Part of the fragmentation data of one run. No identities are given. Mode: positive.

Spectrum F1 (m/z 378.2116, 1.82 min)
97.117 = 520
99.129 = 631
111.125 = 295
113.132 = 365
115.128 = 568
157.072 = 643
248.290 = 506
343.236 = 322
360.199 = 1000
361.228 = 821

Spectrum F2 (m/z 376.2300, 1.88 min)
97.072 = 115
99.050 = 332
113.068 = 99
115.126 = 78
123.062 = 63
157.061 = 522
299.029 = 82
341.147 = 402
358.246 = 190
359.188 = 1000

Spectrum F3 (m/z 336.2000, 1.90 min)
97.102 = 207
99.106 = 98
123.132 = 92
273.231 = 112
276.199 = 112
278.319 = 90
290.158 = 111
300.205 = 96
318.259 = 1000
319.143 = 397

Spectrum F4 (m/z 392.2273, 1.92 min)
97.086 = 227
99.083 = 306
113.059 = 260
115.115 = 169
157.097 = 247
329.197 = 162
341.312 = 144
357.220 = 373
374.315 = 663
375.238 = 1000

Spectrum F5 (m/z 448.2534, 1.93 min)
99.084 = 166
113.020 = 150
115.031 = 159
123.040 = 177
157.049 = 128
169.087 = 289
318.158 = 324
413.220 = 273
430.404 = 333
431.233 = 1000

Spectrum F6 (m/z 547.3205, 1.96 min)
417.288 = 385
449.272 = 146
459.303 = 173
487.297 = 225
489.329 = 142
503.382 = 159
512.381 = 245
528.709 = 225
529.403 = 1000
530.253 = 575

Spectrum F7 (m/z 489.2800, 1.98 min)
359.235 = 224
391.063 = 210
401.172 = 158
429.174 = 243
431.324 = 156
445.307 = 142
454.336 = 170
471.177 = 1000
472.266 = 819
480.820 = 760

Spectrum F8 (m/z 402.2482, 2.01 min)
197.083 = 137
283.312 = 196
305.120 = 136
329.122 = 296
343.187 = 240
345.257 = 162
357.315 = 212
368.286 = 130
385.275 = 1000
386.179 = 917

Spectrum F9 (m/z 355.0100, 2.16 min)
123.087 = 84
247.137 = 91
267.229 = 156
293.011 = 208
295.038 = 390
309.030 = 660
311.172 = 96
319.229 = 100
336.397 = 147
337.123 = 1000

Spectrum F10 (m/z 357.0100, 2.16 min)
143.081 = 16
247.092 = 108
252.997 = 20
267.013 = 29
295.009 = 18
296.987 = 164
311.003 = 152
313.018 = 14
338.997 = 13
357.008 = 1000

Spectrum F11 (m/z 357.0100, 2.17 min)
113.073 = 114
169.123 = 139
283.135 = 109
295.078 = 207
297.046 = 405
311.123 = 626
313.123 = 125
321.270 = 139
339.153 = 1000
340.235 = 135

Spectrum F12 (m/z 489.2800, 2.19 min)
359.308 = 108
368.086 = 207
391.092 = 160
429.282 = 105
443.286 = 103
453.484 = 100
454.374 = 190
471.264 = 1000
472.279 = 682
480.773 = 574

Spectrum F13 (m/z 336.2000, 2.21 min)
97.044 = 104
101.102 = 85
123.126 = 129
248.292 = 110
276.155 = 109
278.306 = 105
300.367 = 96
301.232 = 145
318.252 = 1000
319.277 = 480

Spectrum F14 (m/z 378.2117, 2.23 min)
97.114 = 341
99.020 = 685
101.126 = 315
113.072 = 279
115.013 = 328
123.148 = 301
157.069 = 508
360.290 = 708
361.234 = 1000
378.210 = 637

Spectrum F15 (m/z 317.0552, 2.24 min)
239.179 = 58
257.224 = 89
259.268 = 61
271.158 = 523
272.066 = 57
273.206 = 75
281.284 = 131
289.161 = 275
299.087 = 1000
300.275 = 419

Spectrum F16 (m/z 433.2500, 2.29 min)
155.047 = 134
370.306 = 91
387.213 = 100
388.240 = 87
389.253 = 212
397.172 = 106
398.274 = 118
414.403 = 98
415.319 = 812
416.266 = 1000

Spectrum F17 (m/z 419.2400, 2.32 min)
329.217 = 102
359.243 = 172
361.270 = 114
373.240 = 116
375.295 = 96
383.281 = 140
384.116 = 108
387.135 = 331
401.277 = 1000
402.199 = 475

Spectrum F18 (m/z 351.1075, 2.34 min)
151.140 = 60
209.219 = 58
263.329 = 92
289.268 = 81
293.226 = 119
305.238 = 202
307.324 = 73
315.346 = 134
332.269 = 80
333.220 = 1000

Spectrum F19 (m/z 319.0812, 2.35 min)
97.064 = 358
99.030 = 318
99.043 = 1000
101.060 = 344
115.075 = 408
157.085 = 339
178.862 = 356
256.096 = 698
261.126 = 338
302.103 = 629

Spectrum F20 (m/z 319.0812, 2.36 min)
151.128 = 101
169.073 = 62
243.221 = 101
261.048 = 112
273.242 = 120
277.225 = 137
283.222 = 83
284.211 = 86
301.136 = 1000
302.245 = 821

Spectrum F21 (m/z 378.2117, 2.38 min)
97.098 = 468
99.066 = 547
111.059 = 390
113.063 = 412
115.079 = 441
123.134 = 413
157.107 = 348
248.169 = 524
360.346 = 1000
361.283 = 979

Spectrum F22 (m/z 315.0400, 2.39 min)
187.108 = 157
219.018 = 115
255.225 = 136
269.264 = 251
279.200 = 111
283.003 = 1000
287.070 = 452
296.213 = 88
297.162 = 985
298.014 = 95

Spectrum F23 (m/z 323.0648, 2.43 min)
196.146 = 14
197.070 = 243
227.078 = 302
245.104 = 1000
263.167 = 13
265.139 = 13
273.005 = 170
277.316 = 16
291.016 = 727
305.057 = 472

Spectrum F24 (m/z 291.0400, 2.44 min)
127.017 = 82
165.053 = 193
195.185 = 15
213.065 = 775
227.218 = 15
245.066 = 12
255.298 = 15
259.040 = 1000
273.113 = 216
274.155 = 35

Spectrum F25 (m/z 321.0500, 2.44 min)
165.075 = 45
179.130 = 20
195.049 = 1000
261.084 = 29
277.198 = 20
279.049 = 99
285.283 = 34
289.165 = 19
302.273 = 20
303.249 = 173

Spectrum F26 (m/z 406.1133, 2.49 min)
99.029 = 15
114.045 = 1000
157.143 = 19
291.016 = 70
293.072 = 179
371.210 = 19
374.177 = 29
387.322 = 50
388.316 = 59
389.171 = 93

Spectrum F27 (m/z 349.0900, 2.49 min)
123.122 = 98
209.171 = 77
249.196 = 77
289.159 = 143
291.178 = 239
303.210 = 263
313.075 = 130
331.310 = 1000
332.221 = 117
340.675 = 91

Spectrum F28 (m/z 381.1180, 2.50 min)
193.192 = 115
251.228 = 80
281.096 = 102
293.249 = 110
321.305 = 143
323.117 = 622
335.391 = 106
345.309 = 147
362.382 = 132
363.272 = 1000

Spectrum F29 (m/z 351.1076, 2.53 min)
123.145 = 296
179.174 = 248
237.111 = 296
251.223 = 245
291.084 = 557
293.168 = 595
305.289 = 208
315.299 = 198
319.255 = 224
333.204 = 1000

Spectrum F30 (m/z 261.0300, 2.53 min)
165.069 = 35
183.079 = 1000
229.008 = 960
243.106 = 36

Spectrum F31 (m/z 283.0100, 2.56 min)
89.020 = 598
133.100 = 1000
177.140 = 943
195.108 = 240
221.135 = 118
223.162 = 71
225.216 = 83
237.179 = 100
239.261 = 162
265.187 = 387

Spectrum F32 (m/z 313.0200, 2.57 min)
171.122 = 155
181.105 = 424
195.174 = 244
225.240 = 295
235.198 = 238
239.211 = 156
253.067 = 332
255.155 = 292
281.060 = 351
295.151 = 1000

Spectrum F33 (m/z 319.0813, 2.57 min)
99.115 = 156
157.167 = 300
205.099 = 172
259.121 = 746
261.178 = 275
277.196 = 169
283.327 = 181
287.332 = 227
301.300 = 1000
302.135 = 555

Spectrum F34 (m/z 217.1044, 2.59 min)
85.092 = 128
121.151 = 218
157.146 = 174
158.110 = 111
171.156 = 184
173.150 = 1000
175.147 = 434
176.038 = 242
189.241 = 560
199.184 = 518

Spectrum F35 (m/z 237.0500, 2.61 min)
119.056 = 106
123.041 = 201
137.023 = 71
177.127 = 211
179.106 = 263
191.084 = 149
195.107 = 78
201.164 = 111
204.971 = 401
219.119 = 1000

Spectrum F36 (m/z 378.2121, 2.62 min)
97.112 = 381
99.125 = 737
113.144 = 401
123.051 = 369
157.008 = 408
248.131 = 454
289.100 = 368
296.317 = 464
360.281 = 711
361.221 = 1000

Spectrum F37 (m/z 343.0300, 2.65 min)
197.151 = 123
211.038 = 249
213.131 = 168
243.091 = 129
255.138 = 686
261.063 = 1000
269.193 = 162
283.143 = 204
301.043 = 635
325.149 = 254

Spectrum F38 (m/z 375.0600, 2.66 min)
210.058 = 46
211.006 = 34
269.111 = 38
287.217 = 45
292.943 = 1000
307.069 = 40
315.107 = 80
331.100 = 35
343.130 = 57
357.187 = 110

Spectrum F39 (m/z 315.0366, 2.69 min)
187.054 = 31
219.099 = 66
233.175 = 63
254.958 = 45
269.260 = 31
271.130 = 40
283.033 = 1000
284.061 = 28
287.219 = 42
297.236 = 91

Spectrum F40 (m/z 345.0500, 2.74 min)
104.992 = 122
148.997 = 22
219.039 = 26
227.068 = 26
249.050 = 37
262.898 = 15
262.981 = 179
263.122 = 17
313.021 = 80
345.047 = 1000

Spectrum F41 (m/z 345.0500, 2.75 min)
123.117 = 38
213.167 = 44
255.151 = 41
263.029 = 1000
271.230 = 78
285.181 = 89
287.230 = 34
313.073 = 380
327.214 = 114
328.214 = 51

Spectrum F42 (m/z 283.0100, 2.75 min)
123.042 = 9
133.086 = 15
177.112 = 6
195.099 = 8
209.078 = 26
225.074 = 7
255.113 = 6
283.011 = 1000

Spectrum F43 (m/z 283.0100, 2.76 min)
89.068 = 374
123.033 = 240
133.046 = 537
177.107 = 671
195.216 = 358
209.049 = 538
223.142 = 227
225.149 = 182
237.249 = 213
265.173 = 1000

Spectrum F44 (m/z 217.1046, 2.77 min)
105.056 = 66
155.104 = 220
158.114 = 134
159.135 = 195
171.179 = 91
173.153 = 1000
175.139 = 241
189.181 = 201
199.116 = 955
200.160 = 111

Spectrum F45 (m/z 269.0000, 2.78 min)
104.992 = 1000
123.042 = 26
181.084 = 49
186.912 = 115
186.995 = 297
193.131 = 15
197.115 = 10

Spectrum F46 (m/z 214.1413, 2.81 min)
115.142 = 233
152.116 = 175
154.199 = 324
156.181 = 325
168.167 = 314
171.176 = 1000
172.199 = 336
178.171 = 350
185.193 = 720
197.112 = 978

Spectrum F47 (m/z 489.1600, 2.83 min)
255.072 = 212
343.179 = 171
357.332 = 162
359.314 = 208
401.262 = 436
407.175 = 344
429.194 = 387
471.212 = 1000
472.315 = 405
480.944 = 486

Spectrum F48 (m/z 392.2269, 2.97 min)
99.051 = 238
113.058 = 265
115.086 = 174
157.126 = 272
329.138 = 172
337.076 = 476
357.267 = 392
373.323 = 144
374.261 = 592
375.164 = 1000

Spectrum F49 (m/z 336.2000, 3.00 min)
113.105 = 113
115.146 = 116
222.173 = 69
276.219 = 66
277.218 = 187
290.186 = 64
300.235 = 135
301.129 = 65
318.237 = 1000
319.175 = 463

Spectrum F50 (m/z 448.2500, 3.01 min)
97.053 = 143
109.043 = 159
113.086 = 120
123.082 = 157
157.077 = 131
169.147 = 205
318.202 = 274
413.147 = 314
430.288 = 215
431.222 = 1000

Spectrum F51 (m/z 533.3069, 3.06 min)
343.238 = 209
403.231 = 270
445.361 = 173
473.279 = 254
475.200 = 151
498.308 = 207
515.314 = 789
516.356 = 528
524.751 = 364
533.303 = 1000

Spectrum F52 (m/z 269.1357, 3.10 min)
109.110 = 63
169.107 = 86
181.150 = 126
191.142 = 72
195.210 = 63
209.077 = 198
211.160 = 115
223.161 = 131
233.201 = 202
251.179 = 1000

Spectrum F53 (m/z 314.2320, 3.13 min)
85.066 = 210
135.124 = 39
144.113 = 16
153.121 = 100
171.125 = 20
255.147 = 1000
296.235 = 27
297.139 = 43
314.228 = 659

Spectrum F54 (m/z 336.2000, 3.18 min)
97.119 = 159
99.077 = 123
101.129 = 159
123.095 = 181
131.055 = 120
222.282 = 118
277.289 = 828
278.249 = 152
318.226 = 1000
319.164 = 580

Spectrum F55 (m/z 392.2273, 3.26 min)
97.044 = 183
99.067 = 255
113.135 = 340
115.104 = 158
157.057 = 331
332.179 = 143
341.247 = 148
357.236 = 386
374.271 = 653
375.217 = 1000

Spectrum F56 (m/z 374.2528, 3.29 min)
113.060 = 355
146.117 = 709
374.253 = 1000

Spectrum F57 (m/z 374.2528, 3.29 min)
113.033 = 212
146.111 = 1000
169.124 = 33
171.149 = 30
297.178 = 60
302.343 = 31
329.299 = 65
339.212 = 88
356.378 = 94
357.270 = 501

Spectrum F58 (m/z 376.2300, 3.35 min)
97.052 = 107
99.054 = 369
113.006 = 117
157.033 = 503
209.158 = 108
299.208 = 93
341.265 = 397
357.322 = 95
358.349 = 272
359.256 = 1000

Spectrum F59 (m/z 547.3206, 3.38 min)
417.298 = 475
449.104 = 196
459.316 = 158
487.320 = 268
489.304 = 170
503.412 = 143
512.268 = 222
528.570 = 243
529.329 = 970
530.290 = 1000

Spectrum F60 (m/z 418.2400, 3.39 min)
97.116 = 70
99.068 = 75
109.067 = 71
113.081 = 82
123.059 = 84
341.204 = 194
355.251 = 101
383.318 = 288
400.435 = 215
401.255 = 1000

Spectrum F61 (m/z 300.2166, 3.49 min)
100.075 = 9
146.081 = 7
146.117 = 47
255.112 = 9
300.214 = 1000

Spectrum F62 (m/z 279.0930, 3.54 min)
123.095 = 88
137.147 = 58
151.114 = 56
191.136 = 70
205.147 = 77
219.190 = 117
221.164 = 125
233.163 = 132
243.202 = 166
261.222 = 1000

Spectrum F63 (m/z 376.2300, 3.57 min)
97.102 = 138
99.087 = 380
113.057 = 91
123.115 = 78
157.083 = 500
169.156 = 106
299.304 = 63
341.177 = 421
358.398 = 283
359.202 = 1000

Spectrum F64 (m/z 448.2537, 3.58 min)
99.039 = 151
109.055 = 158
113.056 = 150
115.116 = 231
123.081 = 166
169.093 = 363
318.195 = 414
413.235 = 359
430.430 = 494
431.242 = 1000

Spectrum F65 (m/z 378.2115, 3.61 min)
97.076 = 394
99.023 = 738
113.066 = 380
115.129 = 556
141.103 = 396
157.132 = 563
248.226 = 452
343.183 = 318
360.330 = 1000
361.282 = 901

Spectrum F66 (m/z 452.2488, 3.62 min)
97.064 = 101
165.031 = 148
331.130 = 246
332.133 = 1000
377.089 = 125
378.094 = 384
388.196 = 665
395.103 = 224
396.105 = 800
434.157 = 623

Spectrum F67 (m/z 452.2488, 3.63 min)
99.079 = 140
113.068 = 181
157.119 = 152
388.095 = 532
392.326 = 124
395.155 = 345
396.123 = 809
433.430 = 350
434.273 = 1000
435.293 = 352

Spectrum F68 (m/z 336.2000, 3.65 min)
115.139 = 101
123.140 = 122
215.202 = 421
222.205 = 138
278.220 = 87
290.322 = 95
300.268 = 100
301.164 = 104
318.308 = 1000
319.244 = 449

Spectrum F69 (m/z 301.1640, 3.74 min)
213.094 = 84
240.260 = 276
241.201 = 166
243.157 = 93
255.234 = 250
257.247 = 92
265.264 = 88
273.247 = 128
283.194 = 1000
284.207 = 254

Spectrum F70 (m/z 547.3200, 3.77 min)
357.061 = 67
417.274 = 355
418.313 = 80
449.028 = 101
459.412 = 95
487.140 = 118
489.364 = 138
512.408 = 136
529.267 = 1000
530.346 = 695

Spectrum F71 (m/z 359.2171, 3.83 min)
227.074 = 88
283.326 = 83
285.238 = 76
299.119 = 167
301.220 = 107
313.309 = 163
315.260 = 71
331.216 = 79
341.307 = 1000
342.246 = 312

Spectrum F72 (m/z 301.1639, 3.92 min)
173.213 = 88
227.196 = 112
241.182 = 131
243.270 = 98
255.265 = 140
259.325 = 142
265.236 = 165
273.246 = 96
283.208 = 1000
284.184 = 253

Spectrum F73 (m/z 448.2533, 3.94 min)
115.127 = 173
123.155 = 230
157.146 = 166
169.064 = 317
318.241 = 364
392.161 = 268
413.118 = 323
429.372 = 181
430.511 = 562
431.243 = 1000

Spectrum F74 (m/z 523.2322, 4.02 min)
279.184 = 179
335.217 = 161
393.202 = 300
435.303 = 211
449.186 = 131
463.159 = 496
465.227 = 980
504.456 = 266
505.313 = 1000
506.224 = 632

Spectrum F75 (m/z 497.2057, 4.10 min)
197.104 = 124
301.209 = 27
401.258 = 412
419.256 = 1000
439.153 = 25
440.192 = 82
441.210 = 64
447.223 = 211
465.241 = 533
479.280 = 276

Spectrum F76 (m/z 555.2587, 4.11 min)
311.280 = 34
367.263 = 36
425.225 = 86
465.373 = 141
495.048 = 66
496.601 = 67
497.233 = 1000
499.033 = 33
537.395 = 128
546.962 = 87

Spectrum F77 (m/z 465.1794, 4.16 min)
331.171 = 36
377.251 = 32
387.253 = 645
409.132 = 931
409.802 = 25
433.189 = 1000
447.342 = 23

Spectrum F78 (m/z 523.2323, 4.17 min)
295.099 = 109
309.161 = 113
335.227 = 106
393.252 = 113
463.266 = 378
465.181 = 1000
487.261 = 142
504.529 = 187
505.358 = 477
511.858 = 106

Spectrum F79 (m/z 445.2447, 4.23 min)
315.206 = 119
385.179 = 212
387.296 = 116
399.391 = 155
409.348 = 133
410.328 = 193
427.246 = 1000
428.327 = 594
429.203 = 431
436.746 = 224

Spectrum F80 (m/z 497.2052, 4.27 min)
197.075 = 121
301.248 = 22
401.279 = 432
409.183 = 19
419.253 = 1000
440.161 = 39
441.206 = 55
447.210 = 206
465.220 = 554
479.239 = 273

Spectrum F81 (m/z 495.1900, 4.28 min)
195.036 = 26
313.177 = 14
369.189 = 111
383.182 = 10
439.158 = 1000
439.766 = 31
477.299 = 16

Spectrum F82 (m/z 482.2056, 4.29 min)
237.169 = 16
421.358 = 24
422.394 = 25
423.319 = 15
437.354 = 14
447.332 = 14
463.333 = 54
464.544 = 137
465.223 = 1000
466.116 = 23

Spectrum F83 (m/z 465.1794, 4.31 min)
331.184 = 43
377.205 = 27
387.218 = 634
409.136 = 978
409.774 = 29
433.167 = 1000
433.777 = 35
447.281 = 14

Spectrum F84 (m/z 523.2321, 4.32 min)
179.168 = 33
295.072 = 38
335.116 = 33
349.025 = 53
459.276 = 38
463.305 = 81
465.180 = 1000
477.350 = 38
504.528 = 69
505.391 = 205

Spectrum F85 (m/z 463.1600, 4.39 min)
147.117 = 12
275.008 = 103
351.039 = 169
407.101 = 1000
463.164 = 312

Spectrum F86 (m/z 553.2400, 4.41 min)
99.044 = 87
123.042 = 125
193.083 = 128
195.101 = 84
207.097 = 85
369.186 = 101
439.128 = 291
466.187 = 79
495.190 = 1000
553.244 = 238

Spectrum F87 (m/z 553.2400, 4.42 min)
309.377 = 24
381.244 = 25
423.313 = 40
439.257 = 23
465.240 = 172
466.284 = 71
493.282 = 33
495.191 = 1000
534.784 = 57
535.441 = 86

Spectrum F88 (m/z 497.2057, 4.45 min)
197.080 = 127
401.269 = 458
418.662 = 48
419.295 = 1000
439.197 = 31
440.190 = 133
441.194 = 99
447.195 = 220
465.207 = 576
479.226 = 284

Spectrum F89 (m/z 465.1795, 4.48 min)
331.163 = 38
369.197 = 10
377.122 = 26
387.228 = 644
408.318 = 30
409.154 = 504
409.771 = 13
433.182 = 1000
434.038 = 13

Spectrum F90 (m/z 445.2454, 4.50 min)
313.335 = 94
385.197 = 104
389.178 = 93
399.344 = 132
409.401 = 191
410.326 = 139
427.344 = 1000
428.255 = 420
429.199 = 308
436.665 = 127

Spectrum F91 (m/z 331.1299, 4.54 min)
83.075 = 100
101.074 = 48
175.028 = 686
181.015 = 68
227.062 = 98
231.047 = 367
271.264 = 19
275.076 = 1000
301.198 = 28
313.186 = 68

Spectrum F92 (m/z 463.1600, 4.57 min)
147.117 = 12
275.008 = 126
351.039 = 225
407.101 = 1000
463.164 = 280

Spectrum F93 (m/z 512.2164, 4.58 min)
382.217 = 24
423.345 = 24
452.362 = 18
466.160 = 96
467.251 = 205
477.429 = 31
493.357 = 28
494.528 = 106
495.275 = 1000
503.448 = 53

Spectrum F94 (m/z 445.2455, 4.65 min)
141.083 = 253
330.322 = 277
383.183 = 281
399.404 = 545
409.341 = 571
410.154 = 662
427.008 = 752
428.426 = 1000
429.287 = 407
436.688 = 485

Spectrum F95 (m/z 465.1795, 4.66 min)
245.226 = 10
331.190 = 34
377.153 = 30
387.183 = 594
409.111 = 1000
409.898 = 11
433.148 = 834
433.765 = 27
447.313 = 60

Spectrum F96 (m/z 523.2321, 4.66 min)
123.042 = 1000
124.023 = 344
189.085 = 416
281.136 = 382
323.400 = 454
402.722 = 464
416.762 = 378
444.147 = 514

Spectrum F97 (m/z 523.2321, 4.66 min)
251.128 = 93
321.187 = 122
323.349 = 93
393.272 = 109
423.331 = 108
435.249 = 157
463.322 = 277
465.214 = 1000
504.549 = 121
505.362 = 552

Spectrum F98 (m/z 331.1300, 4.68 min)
83.051 = 96
101.055 = 49
175.002 = 640
181.097 = 57
227.020 = 88
231.062 = 377
275.047 = 1000
283.188 = 10
301.196 = 19
313.092 = 31

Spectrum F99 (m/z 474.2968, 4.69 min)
300.965 = 58
387.248 = 372
397.268 = 56
423.312 = 60
437.399 = 66
439.341 = 358
455.327 = 119
456.384 = 251
457.309 = 1000
465.874 = 59

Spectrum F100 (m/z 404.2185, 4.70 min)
97.132 = 56
99.036 = 60
157.188 = 53
169.147 = 39
330.244 = 43
341.274 = 64
369.250 = 124
385.427 = 51
386.468 = 165
387.225 = 1000

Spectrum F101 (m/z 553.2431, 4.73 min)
309.109 = 71
323.295 = 65
423.253 = 119
463.402 = 60
465.279 = 59
479.310 = 61
493.403 = 125
494.539 = 72
495.238 = 1000
535.331 = 207

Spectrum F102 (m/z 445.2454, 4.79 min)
193.156 = 109
255.258 = 172
347.200 = 112
365.278 = 107
369.325 = 161
385.283 = 98
399.387 = 185
427.326 = 1000
428.344 = 758
429.158 = 185

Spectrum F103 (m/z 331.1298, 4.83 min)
83.072 = 98
175.020 = 673
181.076 = 74
227.073 = 96
231.091 = 388
271.299 = 60
275.094 = 1000
285.124 = 68
313.245 = 258
314.268 = 75

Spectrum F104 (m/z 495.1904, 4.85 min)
127.015 = 80
165.031 = 110
181.026 = 69
195.042 = 1000
211.073 = 98
245.094 = 90
313.120 = 108
369.186 = 206
439.128 = 747
495.186 = 335

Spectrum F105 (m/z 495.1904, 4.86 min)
195.037 = 52
211.156 = 49
365.294 = 48
369.209 = 243
435.312 = 58
437.171 = 41
439.166 = 1000
453.264 = 37
476.581 = 51
477.335 = 159

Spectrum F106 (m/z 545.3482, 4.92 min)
415.203 = 296
455.505 = 120
457.394 = 188
485.316 = 277
486.433 = 130
487.317 = 199
509.421 = 145
510.289 = 254
527.319 = 1000
528.281 = 732

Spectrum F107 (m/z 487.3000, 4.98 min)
319.109 = 115
375.171 = 1000
431.234 = 253

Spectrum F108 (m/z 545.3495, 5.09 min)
415.111 = 192
449.284 = 157
450.180 = 200
468.433 = 142
485.224 = 276
487.384 = 187
510.422 = 196
527.404 = 655
528.300 = 458
545.357 = 1000

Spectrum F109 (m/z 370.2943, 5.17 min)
85.041 = 166
191.191 = 127
209.161 = 211
227.272 = 40
241.150 = 31
255.182 = 36
310.364 = 32
311.266 = 1000
352.281 = 88
353.208 = 101

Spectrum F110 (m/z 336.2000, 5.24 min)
113.069 = 86
115.106 = 96
164.166 = 121
248.292 = 181
276.200 = 105
278.200 = 100
300.209 = 101
301.142 = 121
318.177 = 1000
319.115 = 509

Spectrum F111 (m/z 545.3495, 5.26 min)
321.791 = 94
415.313 = 51
485.213 = 99
487.297 = 57
507.317 = 68
510.251 = 61
527.370 = 374
528.397 = 142
536.174 = 1000
536.951 = 225

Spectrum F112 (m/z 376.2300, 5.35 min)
97.064 = 28
99.044 = 78
115.075 = 29
142.098 = 14
157.085 = 21
263.047 = 167
264.050 = 184
319.109 = 353
320.112 = 1000
358.249 = 14

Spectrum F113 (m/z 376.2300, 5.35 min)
97.036 = 55
99.056 = 133
113.109 = 44
125.068 = 32
157.060 = 221
319.105 = 494
320.120 = 1000
341.175 = 152
358.262 = 111
359.160 = 387

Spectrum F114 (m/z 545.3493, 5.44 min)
355.414 = 190
415.250 = 293
485.192 = 440
487.325 = 307
509.321 = 352
510.298 = 279
526.713 = 334
527.421 = 946
528.342 = 647
536.162 = 1000

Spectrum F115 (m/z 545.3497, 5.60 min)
272.290 = 1000
377.394 = 81
415.174 = 146
433.238 = 95
485.210 = 89
487.372 = 105
509.357 = 119
510.381 = 195
527.441 = 455
528.333 = 403

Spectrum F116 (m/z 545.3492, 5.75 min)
272.312 = 346
273.341 = 297
355.275 = 172
359.285 = 172
468.726 = 232
485.282 = 275
487.312 = 186
526.700 = 170
527.696 = 1000
528.375 = 736

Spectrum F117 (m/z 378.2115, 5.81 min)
97.134 = 615
111.026 = 420
113.128 = 393
115.104 = 545
123.129 = 511
141.114 = 365
157.168 = 396
248.096 = 421
360.320 = 1000
361.238 = 932

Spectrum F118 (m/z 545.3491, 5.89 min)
429.239 = 110
457.437 = 198
471.367 = 123
485.251 = 235
487.340 = 204
509.296 = 178
510.354 = 114
526.318 = 218
527.486 = 1000
528.344 = 599

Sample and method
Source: Homo sapiens
Instrument: LTQ Velos ETD
This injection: method: LC-MS/MS lipidomics positive mode; clinical group: reference population, no known metabolic disease; material: blood plasma
Project: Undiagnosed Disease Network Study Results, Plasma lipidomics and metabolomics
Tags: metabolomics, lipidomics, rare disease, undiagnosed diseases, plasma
